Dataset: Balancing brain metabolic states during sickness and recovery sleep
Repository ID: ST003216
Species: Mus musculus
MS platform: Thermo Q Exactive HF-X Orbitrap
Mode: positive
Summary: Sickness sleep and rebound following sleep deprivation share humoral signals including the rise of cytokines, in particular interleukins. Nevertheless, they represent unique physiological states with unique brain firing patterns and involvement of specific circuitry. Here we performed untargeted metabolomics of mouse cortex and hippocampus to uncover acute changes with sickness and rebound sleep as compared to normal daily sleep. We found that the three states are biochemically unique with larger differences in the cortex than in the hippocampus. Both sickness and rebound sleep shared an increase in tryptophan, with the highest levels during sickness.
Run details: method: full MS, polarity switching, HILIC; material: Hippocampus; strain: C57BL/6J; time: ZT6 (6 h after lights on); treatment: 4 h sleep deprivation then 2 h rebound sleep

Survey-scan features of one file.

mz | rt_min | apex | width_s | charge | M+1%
559.8552 | 15.96 | 5.3e5 | 13 | - | -
782.7742 | 15.96 | 4.7e5 | 12 | - | -
432.8629 | 15.96 | 4.7e5 | 16 | - | -
354.8949 | 15.96 | 4.5e5 | 11 | - | -
780.8017 | 15.96 | 4.1e5 | 10 | - | -
561.8276 | 15.96 | 4.0e5 | 11 | - | -
895.7839 | 15.96 | 4.0e5 | 10 | - | -
517.8638 | 15.96 | 3.9e5 | 11 | - | -
487.8414 | 15.96 | 3.3e5 | 11 | - | -
492.8232 | 15.96 | 3.2e5 | 15 | - | -
711.8098 | 15.96 | 3.0e5 | 16 | - | -
552.8098 | 15.98 | 5.3e6 | 12 | 1 | 6
106.9714 | 15.98 | 4.7e6 | 8 | - | -
105.0423 | 15.98 | 4.4e6 | 10 | 1 | 6
402.8818 | 15.98 | 3.3e6 | 11 | 1 | 7
252.9280 | 15.98 | 3.3e6 | 11 | - | -
486.8639 | 15.98 | 2.6e6 | 11 | 1 | 7
548.8644 | 15.98 | 2.1e6 | 12 | 1 | 7
530.8278 | 15.98 | 2.0e6 | 10 | - | -
442.9002 | 15.98 | 1.8e6 | 12 | - | -
435.8547 | 15.98 | 1.1e6 | 12 | - | -
393.8637 | 15.98 | 9.6e5 | 11 | - | -
663.8466 | 15.98 | 9.4e5 | 12 | - | -
698.7920 | 15.98 | 8.9e5 | 12 | - | -
579.8644 | 15.98 | 8.1e5 | 11 | - | -
494.8633 | 15.98 | 6.8e5 | 21 | - | -
541.8189 | 15.98 | 5.8e5 | 13 | - | -
747.8288 | 15.98 | 5.3e5 | 13 | - | -
623.8277 | 15.98 | 5.2e5 | 13 | - | -
842.8018 | 15.98 | 4.6e5 | 10 | - | -
516.8452 | 15.98 | 4.5e5 | 21 | - | -
539.8462 | 15.98 | 4.5e5 | 11 | - | -
168.9493 | 15.98 | 4.4e5 | 12 | - | -
168.9291 | 15.98 | 4.4e5 | 8 | - | -
519.8369 | 15.98 | 4.4e5 | 9 | - | -
528.8553 | 15.98 | 4.3e5 | 12 | - | -
926.7837 | 15.98 | 3.5e5 | 9 | - | -
667.7919 | 15.98 | 3.5e5 | 11 | - | -
472.8272 | 15.98 | 3.4e5 | 15 | - | -
968.7748 | 15.98 | 3.1e5 | 12 | - | -
669.8188 | 15.98 | 3.0e5 | 16 | - | -
749.8012 | 15.98 | 3.0e5 | 13 | - | -
380.8997 | 16.00 | 5.5e6 | 11 | 1 | 4
212.9356 | 16.00 | 5.4e6 | 11 | - | -
526.8825 | 16.00 | 4.7e6 | 11 | 1 | 6
610.8647 | 16.00 | 1.6e6 | 10 | - | -
592.8278 | 16.00 | 1.4e6 | 11 | - | -
358.8921 | 16.00 | 1.4e6 | 11 | - | -
654.8284 | 16.00 | 1.3e6 | 12 | - | -
314.9022 | 16.00 | 1.2e6 | 9 | - | -
601.8462 | 16.00 | 1.2e6 | 9 | - | -
694.8466 | 16.00 | 1.1e6 | 12 | - | -
676.8102 | 16.00 | 1.0e6 | 11 | - | -
884.7930 | 16.00 | 8.8e5 | 12 | - | -
157.0834 | 16.00 | 6.3e5 | 13 | - | -
499.8274 | 16.00 | 6.1e5 | 11 | - | -
413.8595 | 16.00 | 6.0e5 | 11 | - | -
581.8370 | 16.00 | 5.7e5 | 13 | - | -
537.8731 | 16.00 | 5.1e5 | 12 | - | -
68.7262 | 16.00 | 5.1e5 | 11 | - | -
413.8727 | 16.00 | 5.0e5 | 8 | - | -
906.7743 | 16.00 | 4.4e5 | 11 | - | -
778.8289 | 16.00 | 4.2e5 | 12 | - | -
282.9091 | 16.00 | 4.2e5 | 18 | - | -
864.7834 | 16.00 | 4.1e5 | 11 | - | -
707.8102 | 16.00 | 3.9e5 | 11 | - | -
68.7268 | 16.00 | 3.9e5 | 11 | - | -
665.8191 | 16.00 | 3.8e5 | 12 | - | -
455.8638 | 16.00 | 3.8e5 | 9 | - | -
497.8549 | 16.00 | 3.8e5 | 11 | - | -
104.0081 | 16.00 | 3.7e5 | 11 | - | -
85.2189 | 16.00 | 3.3e5 | 11 | - | -
398.8846 | 16.00 | 3.2e5 | 10 | - | -
424.8636 | 16.02 | 3.8e6 | 11 | - | -
464.8822 | 16.02 | 2.3e6 | 10 | - | -
570.8461 | 16.02 | 1.9e6 | 11 | - | -
636.7919 | 16.02 | 1.4e6 | 11 | - | -
590.8552 | 16.02 | 9.9e5 | 11 | - | -
738.8103 | 16.02 | 9.8e5 | 12 | - | -
822.7931 | 16.02 | 6.2e5 | 13 | - | -
764.7379 | 16.02 | 4.8e5 | 11 | - | -
696.8191 | 16.02 | 3.8e5 | 12 | - | -
742.7561 | 16.02 | 3.7e5 | 12 | - | -
230.9462 | 16.02 | 3.2e5 | 11 | - | -
128.9570 | 16.04 | 1.4e6 | 11 | - | -
128.9588 | 16.05 | 6.7e5 | 13 | - | -
128.9453 | 16.05 | 6.6e5 | 11 | - | -
326.8988 | 16.05 | 3.7e5 | 22 | - | -
202.9243 | 16.07 | 4.0e5 | 28 | - | -
146.9254 | 16.09 | 3.2e6 | 4 | - | -
160.9008 | 16.09 | 1.6e6 | 7 | - | -
608.7764 | 16.09 | 4.0e5 | 6 | - | -
674.7474 | 16.09 | 3.9e5 | 4 | - | -
629.8422 | 16.09 | 3.1e5 | 9 | - | -
290.8837 | 16.11 | 5.7e6 | 7 | - | -
356.8554 | 16.11 | 3.2e6 | 8 | - | -
396.8479 | 16.11 | 2.2e6 | 7 | - | -
462.8194 | 16.11 | 1.9e6 | 6 | - | -
334.8734 | 16.11 | 1.1e6 | 7 | - | -
312.8916 | 16.11 | 9.8e5 | 8 | - | -
502.8120 | 16.11 | 9.5e5 | 7 | - | -
568.7836 | 16.11 | 9.4e5 | 7 | - | -
84.9112 | 16.11 | 8.4e5 | 12 | - | -
396.8737 | 16.11 | 5.1e5 | 9 | - | -
440.8375 | 16.11 | 4.3e5 | 6 | - | -
542.8562 | 16.11 | 4.3e5 | 8 | - | -
292.8820 | 16.11 | 3.8e5 | 7 | - | -
144.9235 | 16.11 | 3.7e5 | 3 | - | -
418.8555 | 16.11 | 3.4e5 | 7 | - | -
648.8204 | 16.11 | 3.2e5 | 4 | - | -
86.9086 | 16.11 | 3.2e5 | 15 | - | -
236.9088 | 16.13 | 3.6e6 | 4 | - | -
114.0661 | 16.13 | 3.3e6 | 16 | - | -
478.7933 | 16.13 | 1.0e6 | 4 | - | -
302.8544 | 16.13 | 9.4e5 | 7 | - | -
290.9096 | 16.13 | 9.0e5 | 8 | - | -
186.9180 | 16.13 | 7.0e5 | 8 | - | -
228.9095 | 16.13 | 6.6e5 | 6 | - | -
342.8468 | 16.13 | 6.4e5 | 7 | - | -
224.9122 | 16.13 | 6.4e5 | 8 | - | -
518.7861 | 16.13 | 5.5e5 | 4 | - | -
374.8918 | 16.13 | 4.7e5 | 8 | - | -
268.9018 | 16.13 | 4.4e5 | 9 | - | -
408.8183 | 16.13 | 4.4e5 | 7 | - | -
145.9307 | 16.13 | 4.0e5 | 9 | - | -
144.9422 | 16.13 | 3.5e5 | 7 | - | -
214.9268 | 16.15 | 3.1e6 | 4 | - | -
306.8577 | 16.15 | 3.0e6 | 4 | - | -
258.8906 | 16.15 | 2.5e6 | 7 | - | -
372.8293 | 16.15 | 1.9e6 | 4 | - | -
280.8725 | 16.15 | 1.6e6 | 7 | - | -
412.8218 | 16.15 | 1.3e6 | 6 | - | -
428.7957 | 16.15 | 8.9e5 | 6 | - | -
144.9296 | 16.15 | 6.3e5 | 6 | - | -
494.7672 | 16.15 | 6.1e5 | 4 | - | -
350.8475 | 16.15 | 6.1e5 | 4 | - | -
144.9133 | 16.15 | 4.2e5 | 8 | - | -
358.8206 | 16.15 | 4.0e5 | 6 | - | -
308.8557 | 16.15 | 3.9e5 | 6 | - | -
144.9306 | 16.15 | 3.9e5 | 6 | - | -
534.7601 | 16.15 | 3.5e5 | 4 | - | -
558.8302 | 16.15 | 3.5e5 | 4 | - | -
426.8551 | 16.15 | 3.1e5 | 6 | - | -
266.8653 | 16.17 | 5.0e6 | 6 | - | -
79.9896 | 16.17 | 3.7e6 | 6 | - | -
322.8316 | 16.17 | 1.9e6 | 6 | - | -
80.9537 | 16.17 | 1.2e6 | 9 | - | -
388.8032 | 16.17 | 1.0e6 | 4 | - | -
296.8464 | 16.17 | 1.0e6 | 6 | - | -
202.8918 | 16.17 | 7.8e5 | 6 | - | -
306.8836 | 16.17 | 6.8e5 | 6 | - | -
268.8633 | 16.17 | 6.5e5 | 6 | - | -
328.8655 | 16.17 | 6.2e5 | 6 | - | -
318.8283 | 16.17 | 5.8e5 | 6 | - | -
444.7697 | 16.17 | 5.4e5 | 4 | - | -
510.7415 | 16.17 | 5.1e5 | 4 | - | -
244.8834 | 16.17 | 4.4e5 | 6 | - | -
366.8214 | 16.17 | 4.2e5 | 4 | - | -
324.8298 | 16.17 | 3.6e5 | 6 | - | -
282.8392 | 16.19 | 4.7e6 | 6 | - | -
122.9454 | 16.19 | 1.6e6 | 9 | - | -
404.7771 | 16.19 | 1.1e6 | 4 | - | -
284.8373 | 16.19 | 8.0e5 | 6 | - | -
344.8394 | 16.19 | 7.1e5 | 6 | - | -
334.8020 | 16.19 | 6.8e5 | 6 | - | -
460.7435 | 16.19 | 4.8e5 | 4 | - | -
526.7159 | 16.19 | 4.2e5 | 6 | - | -
374.7946 | 16.19 | 3.3e5 | 4 | - | -
542.6892 | 16.19 | 3.3e5 | 4 | - | -
114.0661 | 16.20 | 3.4e6 | 4 | - | -
274.8645 | 16.20 | 2.2e6 | 8 | - | -
338.8055 | 16.20 | 1.4e6 | 7 | - | -
322.8576 | 16.20 | 1.2e6 | 8 | - | -
340.8036 | 16.20 | 4.7e5 | 4 | - | -
382.7952 | 16.20 | 4.7e5 | 7 | - | -
476.7177 | 16.20 | 3.6e5 | 6 | - | -
422.7490 | 16.20 | 3.4e5 | 6 | - | -
606.7521 | 16.20 | 3.3e5 | 7 | - | -
390.7684 | 16.20 | 3.1e5 | 6 | - | -
444.7958 | 16.20 | 2.9e5 | 4 | - | -
216.8677 | 16.22 | 5.5e6 | 8 | - | -
298.8131 | 16.22 | 5.1e6 | 9 | 1 | 2
218.8657 | 16.22 | 1.0e6 | 8 | - | -
420.7511 | 16.22 | 9.7e5 | 6 | - | -
360.8133 | 16.22 | 6.9e5 | 10 | - | -
260.8573 | 16.22 | 6.6e5 | 8 | - | -
422.8136 | 16.22 | 4.3e5 | 10 | - | -
558.6632 | 16.22 | 4.2e5 | 7 | - | -
354.7793 | 16.24 | 1.6e6 | 9 | - | -
436.7251 | 16.24 | 1.2e6 | 9 | - | -
356.7775 | 16.24 | 6.7e5 | 8 | - | -
398.7692 | 16.24 | 6.0e5 | 9 | - | -
176.8790 | 16.24 | 5.7e5 | 11 | - | -
622.7259 | 16.24 | 5.0e5 | 9 | - | -
176.8702 | 16.24 | 4.3e5 | 4 | - | -
460.7695 | 16.24 | 4.1e5 | 8 | - | -
492.6915 | 16.24 | 3.9e5 | 10 | - | -
176.8811 | 16.24 | 3.7e5 | 10 | - | -
522.7700 | 16.24 | 3.6e5 | 9 | - | -
660.6818 | 16.24 | 3.4e5 | 7 | - | -
498.7255 | 16.24 | 3.1e5 | 7 | - | -
252.0492 | 16.26 | 4.9e5 | 21 | - | -
438.7230 | 16.26 | 4.5e5 | 10 | - | -
574.6370 | 16.26 | 3.4e5 | 12 | - | -
338.8315 | 16.28 | 3.8e6 | 9 | 1 | 4
376.7873 | 16.28 | 1.7e6 | 11 | - | -
438.7876 | 16.28 | 1.4e6 | 10 | - | -
238.8754 | 16.28 | 1.3e6 | 10 | - | -
140.9175 | 16.28 | 1.0e6 | 12 | - | -
476.7435 | 16.28 | 8.9e5 | 10 | - | -
440.7856 | 16.28 | 4.5e5 | 10 | - | -
98.9258 | 16.28 | 3.9e5 | 11 | - | -
552.6551 | 16.28 | 3.5e5 | 10 | - | -
79.9896 | 16.30 | 5.4e6 | 11 | 1 | 2
290.8384 | 16.30 | 4.7e6 | 18 | - | -
232.8416 | 16.30 | 4.4e6 | 10 | - | -
370.7534 | 16.30 | 2.3e6 | 10 | - | -
276.8312 | 16.30 | 1.8e6 | 11 | - | -
452.6989 | 16.30 | 1.3e6 | 11 | - | -
180.8714 | 16.30 | 1.3e6 | 10 | - | -
234.8397 | 16.30 | 1.1e6 | 9 | - | -
254.8807 | 16.30 | 1.1e6 | 20 | - | -
638.7000 | 16.30 | 9.9e5 | 10 | - | -
372.7514 | 16.30 | 9.8e5 | 10 | - | -
292.8365 | 16.30 | 8.3e5 | 19 | - | -
414.7431 | 16.30 | 7.5e5 | 12 | - | -
538.7439 | 16.30 | 7.3e5 | 10 | - | -
378.7854 | 16.30 | 6.8e5 | 10 | - | -
232.0402 | 16.30 | 5.8e5 | 16 | - | -
676.6557 | 16.30 | 5.3e5 | 10 | - | -
590.6107 | 16.30 | 4.7e5 | 11 | - | -
508.6656 | 16.30 | 4.6e5 | 11 | - | -
640.6978 | 16.30 | 4.3e5 | 11 | - | -
478.7413 | 16.30 | 4.0e5 | 10 | - | -
776.6117 | 16.30 | 3.6e5 | 10 | - | -
416.7412 | 16.30 | 3.6e5 | 13 | - | -
318.7832 | 16.30 | 3.2e5 | 10 | - | -
592.6089 | 16.30 | 3.0e5 | 10 | - | -
243.9804 | 16.32 | 1.0e6 | 18 | - | -
454.6969 | 16.32 | 6.3e5 | 10 | - | -
278.8294 | 16.32 | 4.8e5 | 10 | - | -
514.6993 | 16.32 | 4.6e5 | 11 | - | -
576.6997 | 16.32 | 4.3e5 | 11 | 1 | 43
114.0661 | 16.33 | 3.6e6 | 15 | - | -
132.1018 | 16.33 | 2.3e6 | 30 | - | -
146.1651 | 16.33 | 6.0e5 | 45 | - | -
277.0945 | 16.33 | 3.9e5 | 26 | - | -
216.9250 | 16.35 | 7.5e5 | 36 | - | -
198.9226 | 16.35 | 4.6e5 | 18 | - | -
590.7069 | 16.35 | 3.5e5 | 14 | - | -
366.7501 | 16.37 | 8.5e5 | 16 | - | -
330.7923 | 16.37 | 5.2e5 | 17 | - | -
368.7481 | 16.37 | 2.9e5 | 16 | - | -
390.7945 | 16.39 | 6.9e5 | 17 | - | -
504.6620 | 16.39 | 3.8e5 | 12 | - | -
130.0498 | 16.41 | 2.1e6 | 6 | - | -
328.7942 | 16.41 | 1.8e6 | 17 | - | -
490.7507 | 16.41 | 6.6e5 | 16 | - | -
422.7163 | 16.41 | 5.1e5 | 15 | - | -
406.7425 | 16.41 | 3.2e5 | 10 | - | -
176.9666 | 16.41 | 2.9e5 | 9 | - | -
350.7761 | 16.45 | 5.9e5 | 10 | - | -
504.7579 | 16.47 | 1.1e6 | 8 | - | -
542.7138 | 16.47 | 6.6e5 | 9 | - | -
466.8021 | 16.49 | 1.6e6 | 9 | - | -
312.8203 | 16.49 | 1.1e6 | 9 | - | -
526.7400 | 16.49 | 7.3e5 | 7 | - | -
428.8463 | 16.50 | 2.3e6 | 10 | - | -
274.8645 | 16.50 | 2.1e6 | 10 | - | -
488.7839 | 16.50 | 1.0e6 | 7 | - | -
642.7658 | 16.50 | 5.5e5 | 8 | - | -
664.7480 | 16.50 | 5.3e5 | 7 | - | -
296.8464 | 16.50 | 5.3e5 | 9 | - | -
510.7660 | 16.50 | 3.9e5 | 7 | - | -
680.7215 | 16.50 | 3.8e5 | 7 | - | -
702.7034 | 16.50 | 3.8e5 | 7 | - | -
430.8440 | 16.50 | 3.2e5 | 9 | - | -
450.8281 | 16.52 | 1.5e6 | 9 | - | -
604.8099 | 16.52 | 6.7e5 | 11 | - | -
472.8101 | 16.52 | 6.3e5 | 9 | - | -
648.7739 | 16.52 | 3.7e5 | 12 | - | -
236.9088 | 16.54 | 3.5e6 | 18 | - | -
626.7919 | 16.54 | 7.4e5 | 10 | - | -
135.1015 | 16.56 | 2.7e6 | 96 | - | -
258.8906 | 16.56 | 7.2e5 | 16 | - | -
802.7558 | 16.56 | 3.1e5 | 11 | - | -
194.0844 | 16.58 | 3.5e6 | 29 | - | -
412.8723 | 16.58 | 2.7e6 | 24 | - | -
390.8903 | 16.58 | 2.1e6 | 35 | - | -
434.8542 | 16.58 | 9.3e5 | 17 | - | -
610.8179 | 16.58 | 6.7e5 | 17 | - | -
786.7824 | 16.58 | 4.0e5 | 21 | - | -
456.8361 | 16.58 | 3.1e5 | 15 | - | -
124.0968 | 16.60 | 2.1e6 | 61 | - | -
143.1066 | 16.60 | 1.5e6 | 349 | - | -
176.9668 | 16.60 | 5.7e5 | 15 | - | -
176.9662 | 16.60 | 4.3e5 | 17 | - | -
588.8360 | 16.62 | 1.4e6 | 30 | - | -
176.9896 | 16.62 | 4.7e5 | 18 | - | -
114.0661 | 16.64 | 3.7e6 | 8 | - | -
130.0498 | 16.64 | 2.6e6 | 12 | - | -
98.9841 | 16.64 | 8.4e5 | 24 | - | -
212.0892 | 16.64 | 3.1e5 | 20 | - | -
764.8003 | 16.65 | 5.3e5 | 35 | - | -
199.9870 | 16.67 | 6.1e5 | 16 | - | -
594.8441 | 16.67 | 4.1e5 | 30 | - | -
242.9168 | 16.67 | 3.3e5 | 24 | - | -
194.0844 | 16.69 | 4.1e6 | 21 | - | -
220.9349 | 16.69 | 1.8e6 | 37 | - | -
566.8541 | 16.69 | 8.3e5 | 46 | - | -
176.9671 | 16.69 | 4.3e5 | 9 | - | -
418.8802 | 16.69 | 4.2e5 | 27 | - | -
742.8178 | 16.71 | 6.2e5 | 64 | - | -
119.0854 | 16.71 | 3.5e5 | 90 | - | -
86.0599 | 16.73 | 1.2e6 | 20 | - | -
396.8984 | 16.77 | 1.7e6 | 46 | - | -
234.0768 | 16.77 | 3.4e5 | 53 | - | -
114.0661 | 16.79 | 4.0e6 | 30 | - | -
171.1127 | 16.79 | 2.6e6 | 19 | - | -
176.9903 | 16.79 | 5.6e5 | 34 | - | -
308.0906 | 16.81 | 8.2e5 | 151 | - | -
176.9664 | 16.82 | 4.8e5 | 7 | - | -
572.8620 | 16.84 | 1.4e6 | 53 | - | -
374.9165 | 16.90 | 5.6e6 | 136 | - | -
748.8271 | 16.90 | 6.6e5 | 50 | - | -
143.1066 | 16.92 | 1.5e6 | 28 | - | -
176.9668 | 16.92 | 5.8e5 | 9 | - | -
130.0498 | 16.97 | 2.7e6 | 21 | - | -
124.0868 | 16.97 | 8.6e5 | 8 | - | -
550.8803 | 16.99 | 3.1e6 | 135 | - | -
176.9746 | 16.99 | 7.0e5 | 35 | - | -
124.0868 | 17.03 | 9.4e5 | 46 | - | -
176.9756 | 17.03 | 7.0e5 | 153 | - | -
104.0705 | 17.07 | 4.7e6 | 49 | - | -
122.0810 | 17.07 | 3.0e6 | 20 | - | -
214.0906 | 17.07 | 2.3e6 | 36 | - | -
176.9780 | 17.07 | 3.2e5 | 26 | - | -
212.0889 | 17.14 | 4.3e5 | 29 | - | -
176.9890 | 17.18 | 5.1e5 | 6 | - | -
726.8452 | 17.22 | 1.0e6 | 113 | 1 | 8
124.0967 | 17.24 | 2.7e6 | 17 | - | -
114.0661 | 17.26 | 4.2e6 | 10 | - | -
130.0498 | 17.26 | 3.1e6 | 24 | - | -
143.1066 | 17.26 | 1.7e6 | 11 | - | -
86.0599 | 17.26 | 1.4e6 | 48 | - | -
136.0617 | 17.28 | 1.9e6 | 86 | - | -
176.9512 | 17.31 | 5.6e5 | 25 | - | -
212.0899 | 17.31 | 4.0e5 | 7 | - | -
902.8094 | 17.37 | 3.9e5 | 62 | - | -
171.1127 | 17.39 | 3.0e6 | 25 | - | -
176.9666 | 17.46 | 6.4e5 | 16 | - | -
212.0895 | 17.46 | 4.1e5 | 47 | - | -
352.9218 | 17.46 | 2.9e5 | 29 | - | -
194.0844 | 17.52 | 4.8e6 | 41 | - | -
217.9976 | 17.52 | 3.3e6 | 152 | - | -
122.0810 | 17.52 | 2.8e6 | 61 | - | -
190.1072 | 17.54 | 8.0e5 | 170 | - | -
130.0498 | 17.59 | 2.8e6 | 14 | - | -
98.9841 | 17.59 | 1.1e6 | 53 | - | -
176.9667 | 17.59 | 5.6e5 | 27 | - | -
132.1018 | 17.61 | 2.4e6 | 69 | - | -
574.8257 | 17.65 | 4.1e5 | 126 | - | -
176.9901 | 17.69 | 6.1e5 | 17 | - | -
176.9768 | 17.71 | 6.1e5 | 19 | - | -
212.0900 | 17.73 | 4.5e5 | 7 | - | -
104.0705 | 17.74 | 4.4e6 | 9 | - | -
86.0599 | 17.76 | 1.4e6 | 15 | - | -
127.0753 | 17.76 | 5.8e5 | 198 | - | -
212.0890 | 17.82 | 4.9e5 | 37 | - | -
352.9218 | 17.82 | 3.4e5 | 27 | - | -
130.0498 | 17.84 | 2.1e6 | 3 | - | -
130.0498 | 17.86 | 2.5e6 | 17 | - | -
124.0967 | 17.86 | 2.2e6 | 17 | - | -
176.9746 | 17.86 | 6.2e5 | 15 | - | -
212.0996 | 17.86 | 3.9e5 | 10 | - | -
195.1226 | 17.86 | 3.0e5 | 185 | - | -
118.0861 | 17.91 | 5.7e6 | 6 | - | -
114.0661 | 17.91 | 3.3e6 | 14 | - | -
124.0967 | 17.91 | 2.1e6 | 8 | - | -
176.9667 | 17.97 | 7.6e5 | 29 | - | -
280.9933 | 18.01 | 7.9e5 | 158 | - | -
104.0705 | 18.05 | 4.6e6 | 17 | 1 | 5
135.1014 | 18.05 | 2.9e6 | 89 | - | -
132.1018 | 18.05 | 2.4e6 | 9 | - | -
124.0869 | 18.05 | 8.4e5 | 34 | - | -
212.0891 | 18.06 | 4.6e5 | 23 | - | -
195.0010 | 18.06 | 3.8e5 | 151 | - | -
124.0968 | 18.08 | 2.2e6 | 19 | - | -
130.0498 | 18.10 | 2.6e6 | 8 | - | -
374.9044 | 18.10 | 4.5e5 | 121 | - | -
352.9222 | 18.14 | 3.1e5 | 24 | - | -
136.0215 | 18.16 | 1.5e6 | 89 | - | -
104.0705 | 18.18 | 4.7e6 | 11 | - | -
212.1010 | 18.18 | 5.1e5 | 20 | - | -
536.8842 | 18.18 | 3.8e5 | 117 | - | -
213.0982 | 18.20 | 4.8e6 | 166 | 1 | 3
98.9841 | 18.20 | 1.2e6 | 58 | - | -
212.1192 | 18.20 | 4.2e5 | 60 | - | -
171.1127 | 18.21 | 3.1e6 | 37 | - | -
214.0906 | 18.23 | 2.9e6 | 131 | - | -
